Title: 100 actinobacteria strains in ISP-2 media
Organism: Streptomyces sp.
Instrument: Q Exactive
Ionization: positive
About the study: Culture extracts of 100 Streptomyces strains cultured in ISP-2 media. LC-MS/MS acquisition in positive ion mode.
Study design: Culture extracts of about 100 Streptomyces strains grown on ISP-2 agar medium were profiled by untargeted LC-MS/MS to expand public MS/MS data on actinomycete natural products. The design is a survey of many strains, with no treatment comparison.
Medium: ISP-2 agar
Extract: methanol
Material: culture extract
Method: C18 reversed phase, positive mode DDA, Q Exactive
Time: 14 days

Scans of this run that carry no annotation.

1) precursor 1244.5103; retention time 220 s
strong (>30%): 669.2739 661.3162 572.2681 555.2419 518.2576 501.2311 484.2045 429.2099 390.1988 358.1725
medium (5-30%): 846.3842 757.3376 686.3018 483.2203 456.2089 329.1489 272.1245 128.0707

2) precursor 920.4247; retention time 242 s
strong (>30%): 860.3955 816.4062
medium (5-30%): 920.4200 902.4162 885.3898 879.4095 878.4073 861.3997 843.3847 842.3852 817.4073 815.3835 799.4019 798.3971 773.3621 770.3992 727.3579 634.2986

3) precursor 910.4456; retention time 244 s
strong (>30%): 892.4354
medium (5-30%): 910.4471 893.4388 874.4254 849.4503 848.4462 830.4518
weak (<5%): 875.4265 846.4426 805.4062

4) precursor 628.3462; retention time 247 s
strong (>30%): 431.2406
medium (5-30%): 596.3199 432.2440 413.2299 405.2612 396.2031 237.1347
weak (<5%): 597.3235 368.2085

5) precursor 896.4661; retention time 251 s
strong (>30%): 878.4563 834.4662
medium (5-30%): 896.4662 879.4587 835.4691 832.4683 791.4235
weak (<5%): 860.4453 850.4611 763.4283 311.2446

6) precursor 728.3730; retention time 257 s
strong (>30%): 596.3192 431.2404
medium (5-30%): 597.3234 595.3353 432.2435 430.2565 413.2301 405.2610
weak (<5%): 396.2029 348.1671 237.1349

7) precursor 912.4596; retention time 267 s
strong (>30%): 894.4512
medium (5-30%): 912.4584 895.4526 876.4371 850.4585 832.4551
weak (<5%): 851.4608 807.4187 697.6178 693.3730 584.8261 394.2363

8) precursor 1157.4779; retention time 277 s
strong (>30%): 590.2792 501.2314 484.2047 447.2205 358.1728 329.1478 319.1616
medium (5-30%): 775.3480 669.2740 591.2830 573.2514 483.2197 456.2103 430.1924 385.1725 341.1458 272.1244 128.0706

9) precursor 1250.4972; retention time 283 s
strong (>30%): 868.3669
medium (5-30%): 869.3693 683.2975

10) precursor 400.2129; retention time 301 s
strong (>30%): 300.2306 296.2594 278.2485 223.1673
medium (5-30%): 318.2415 301.2332 279.2519 249.2216 224.1705 137.0575 123.0805 123.0417
weak (<5%): 312.2896 297.2627

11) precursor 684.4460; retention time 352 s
strong (>30%): 298.2745 280.2639
medium (5-30%): 299.2779 281.2672 263.2370
weak (<5%): 262.2533

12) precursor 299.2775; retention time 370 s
strong (>30%): 299.2778 281.2673 280.2640
medium (5-30%): 280.2894 266.2482 263.2373 262.2533 110.0966
weak (<5%): 267.2515 264.2406 124.1122
